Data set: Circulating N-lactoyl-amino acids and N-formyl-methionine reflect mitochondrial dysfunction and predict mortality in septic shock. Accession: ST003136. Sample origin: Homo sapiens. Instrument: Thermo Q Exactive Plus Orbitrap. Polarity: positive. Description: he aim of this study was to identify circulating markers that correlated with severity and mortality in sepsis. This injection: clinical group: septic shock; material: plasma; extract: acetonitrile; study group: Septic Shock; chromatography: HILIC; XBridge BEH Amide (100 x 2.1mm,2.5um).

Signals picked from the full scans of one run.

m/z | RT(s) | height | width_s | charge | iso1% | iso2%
188.176 | 736 | 1.3e5 | 53 | - | - | -
132.077 | 746 | 7.3e4 | 11 | - | - | -
88.076 | 751 | 8.1e5 | 20 | - | - | -
215.016 | 757 | 3.5e5 | 154 | - | - | -
347.017 | 757 | 1.9e5 | 138 | - | - | -
368.999 | 757 | 7.8e4 | 135 | - | - | -
114.066 | 758 | 1.9e5 | 12 | - | - | -
214.032 | 758 | 1.0e5 | 141 | - | - | -
88.076 | 759 | 8.1e5 | 29 | - | - | -
114.066 | 787 | 1.7e5 | 32 | - | - | -
203.053 | 787 | 6.7e4 | 96 | - | - | -
198.943 | 798 | 1.7e5 | 117 | - | - | -
108.044 | 798 | 6.7e4 | 168 | - | - | -
214.090 | 801 | 2.4e5 | 108 | - | - | -
135.080 | 801 | 1.7e5 | 143 | 1 | 11 | -
176.961 | 803 | 1.8e5 | 123 | - | - | -
88.076 | 812 | 8.4e5 | 26 | - | - | -
124.039 | 812 | 1.2e5 | 296 | - | - | -
136.076 | 812 | 1.0e5 | 199 | - | - | -
122.081 | 813 | 8.6e5 | 21 | - | - | -
122.081 | 818 | 8.5e5 | 5 | - | - | -
114.066 | 818 | 1.8e5 | 24 | - | - | -
100.039 | 820 | 1.0e5 | 219 | - | - | -
119.086 | 822 | 1.7e5 | 146 | - | - | -
290.906 | 822 | 7.6e4 | 66 | - | - | -
224.965 | 824 | 7.9e4 | 59 | - | - | -
155.974 | 825 | 6.4e5 | 55 | 1 | 3 | -
197.001 | 825 | 1.9e5 | 50 | - | - | -
195.088 | 825 | 8.7e4 | 189 | - | - | -
90.091 | 826 | 1.7e5 | 344 | - | - | -
173.985 | 830 | 1.9e5 | 50 | - | - | -
88.039 | 832 | 7.3e4 | 109 | - | - | -
122.081 | 833 | 8.8e5 | 18 | - | - | -
88.058 | 833 | 2.1e5 | 129 | - | - | -
254.975 | 841 | 2.5e5 | 66 | - | - | -
131.118 | 841 | 1.2e5 | 217 | - | - | -
274.932 | 841 | 1.1e5 | 76 | - | - | -
208.991 | 842 | 7.7e5 | 75 | - | - | -
161.024 | 842 | 2.0e5 | 66 | - | - | -
263.056 | 842 | 1.2e5 | 122 | - | - | -
240.000 | 842 | 7.9e4 | 85 | - | - | -
174.972 | 842 | 7.5e4 | 63 | - | - | -
209.990 | 843 | 7.6e4 | 71 | - | - | -
104.071 | 845 | 3.1e5 | 506 | - | - | -
199.009 | 845 | 9.0e4 | 67 | - | - | -
239.001 | 846 | 9.8e5 | 73 | - | - | -
118.050 | 846 | 2.1e5 | 114 | - | - | -
313.983 | 846 | 1.3e5 | 42 | 1 | 18 | 12
159.113 | 846 | 1.2e5 | 276 | - | - | -
126.055 | 846 | 9.3e4 | 163 | - | - | -
295.190 | 849 | 8.4e4 | 8 | - | - | -
191.073 | 850 | 1.6e5 | 62 | 1 | 9 | -
315.080 | 851 | 1.2e6 | 22 | 1 | 12 | 2
229.050 | 851 | 3.2e5 | 42 | 1 | 7 | -
194.118 | 851 | 3.2e5 | 17 | 1 | 14 | -
231.066 | 851 | 2.5e5 | 67 | 1 | 9 | -
189.058 | 851 | 1.6e5 | 62 | 1 | 11 | -
318.939 | 851 | 1.6e5 | 48 | - | - | -
165.021 | 851 | 9.2e4 | 45 | - | - | -
172.097 | 851 | 7.1e4 | 87 | - | - | -
259.061 | 851 | 6.8e4 | 77 | - | - | -
134.118 | 853 | 1.0e5 | 20 | - | - | -
155.070 | 853 | 8.0e4 | 72 | - | - | -
172.133 | 855 | 1.2e5 | 9 | - | - | -
217.107 | 855 | 1.0e5 | 18 | - | - | -
241.070 | 855 | 7.5e4 | 12 | - | - | -
276.196 | 856 | 1.0e6 | 7 | 1 | 19 | -
339.264 | 856 | 1.9e5 | 7 | 1 | 20 | -
122.071 | 856 | 1.6e5 | 13 | - | - | -
122.081 | 858 | 1.2e6 | 25 | - | - | -
120.056 | 858 | 2.1e5 | 14 | 1 | 8 | -
329.005 | 858 | 1.3e5 | 8 | - | - | -
327.008 | 858 | 1.3e5 | 8 | - | - | -
137.071 | 858 | 1.3e5 | 16 | - | - | -
316.188 | 858 | 1.2e5 | 8 | - | - | -
136.062 | 858 | 1.1e5 | 432 | - | - | -
128.107 | 858 | 1.0e5 | 194 | - | - | -
200.165 | 858 | 7.6e4 | 8 | - | - | -
143.118 | 858 | 6.8e4 | 14 | - | - | -
228.196 | 859 | 2.2e5 | 8 | 1 | 12 | -
214.180 | 859 | 8.9e4 | 8 | - | - | -
399.250 | 859 | 6.8e4 | 8 | - | - | -
432.238 | 859 | 6.7e4 | 9 | - | - | -
149.023 | 860 | 4.1e5 | 13 | 1 | 8 | -
91.054 | 860 | 1.7e5 | 33 | - | - | -
279.159 | 860 | 1.6e5 | 10 | 1 | 19 | -
415.211 | 860 | 1.1e5 | 9 | 1 | 28 | -
288.253 | 860 | 8.9e4 | 10 | - | - | -
174.078 | 860 | 8.0e4 | 12 | - | - | -
313.143 | 862 | 3.7e5 | 13 | 1 | 19 | -
205.086 | 862 | 1.0e5 | 13 | - | - | -
262.238 | 862 | 8.7e4 | 10 | - | - | -
290.269 | 863 | 6.6e5 | 9 | 1 | 18 | -
188.176 | 863 | 2.6e5 | 44 | - | - | -
134.071 | 863 | 1.0e5 | 16 | - | - | -
256.263 | 863 | 8.2e4 | 8 | - | - | -
282.279 | 863 | 6.9e4 | 8 | - | - | -
125.107 | 866 | 1.1e5 | 10 | - | - | -
142.123 | 867 | 9.3e4 | 24 | - | - | -
258.279 | 868 | 9.8e4 | 10 | 1 | 18 | -
122.096 | 870 | 6.2e5 | 9 | 1 | 11 | -
331.045 | 871 | 2.0e5 | 42 | - | - | -
353.027 | 872 | 9.4e4 | 35 | - | - | -
274.274 | 872 | 7.7e4 | 7 | - | - | -
246.243 | 874 | 1.8e5 | 8 | 1 | 16 | -
139.123 | 879 | 6.7e4 | 10 | - | - | -
304.300 | 881 | 1.9e5 | 8 | 1 | 21 | -
346.310 | 881 | 9.1e4 | 9 | 1 | 22 | -
348.326 | 883 | 1.0e5 | 8 | - | - | -
230.248 | 885 | 3.2e5 | 8 | 1 | 13 | -
339.038 | 885 | 1.1e5 | 46 | 1 | 13 | -
224.095 | 885 | 9.9e4 | 54 | - | - | -
396.916 | 885 | 9.2e4 | 47 | - | - | -
317.056 | 887 | 3.1e5 | 48 | 1 | 11 | 4
281.048 | 887 | 1.7e5 | 92 | - | - | -
430.162 | 887 | 1.0e5 | 136 | - | - | -
386.124 | 887 | 9.1e4 | 68 | 1 | 19 | -
315.067 | 887 | 8.8e4 | 38 | 1 | 18 | 18
122.081 | 888 | 1.0e6 | 27 | - | - | -
359.124 | 888 | 2.3e5 | 67 | 1 | 14 | -
202.217 | 888 | 1.3e5 | 8 | - | - | -
289.071 | 888 | 9.4e4 | 73 | - | - | -
391.960 | 888 | 8.9e4 | 38 | 1 | 23 | -
88.076 | 889 | 1.2e6 | 71 | - | - | -
266.106 | 890 | 7.3e4 | 79 | - | - | -
337.142 | 892 | 2.0e5 | 132 | - | - | -
75.055 | 896 | 5.2e5 | 248 | - | - | -
191.154 | 896 | 1.4e5 | 16 | 1 | 14 | -
288.087 | 896 | 7.1e4 | 67 | - | - | -
122.081 | 897 | 1.1e6 | 22 | - | - | -
243.134 | 897 | 8.0e4 | 84 | - | - | -
322.910 | 897 | 7.2e4 | 71 | 1 | 21 | -
165.139 | 897 | 6.6e4 | 9 | - | - | -
364.142 | 897 | 6.5e4 | 83 | - | - | -
177.139 | 901 | 1.8e5 | 10 | 1 | 12 | -
74.096 | 902 | 5.2e5 | 443 | 1 | 5 | -
118.123 | 904 | 5.1e5 | 535 | - | - | -
137.107 | 904 | 2.5e5 | 12 | 1 | 10 | -
120.081 | 904 | 2.3e5 | 13 | 1 | 9 | -
88.076 | 909 | 1.2e6 | 7 | - | - | -
144.982 | 913 | 1.9e5 | 75 | - | - | -
100.112 | 914 | 4.3e5 | 38 | - | - | -
146.980 | 914 | 8.3e4 | 75 | - | - | -
700.627 | 914 | 8.0e4 | 20 | 1 | 44 | 11
88.076 | 921 | 9.1e5 | 11 | - | - | -
118.123 | 923 | 4.8e5 | 5 | - | - | -
758.569 | 923 | 1.3e5 | 15 | 1 | 47 | -
132.077 | 923 | 1.2e5 | 49 | - | - | -
782.569 | 923 | 6.8e4 | 15 | 1 | 54 | -
230.140 | 923 | 6.4e4 | 21 | - | - | -
100.112 | 925 | 4.4e5 | 5 | - | - | -
83.060 | 925 | 3.1e5 | 47 | - | - | -
137.071 | 925 | 1.4e5 | 16 | 1 | 8 | -
178.123 | 925 | 1.1e5 | 17 | - | - | -
760.584 | 925 | 7.5e4 | 19 | - | - | -
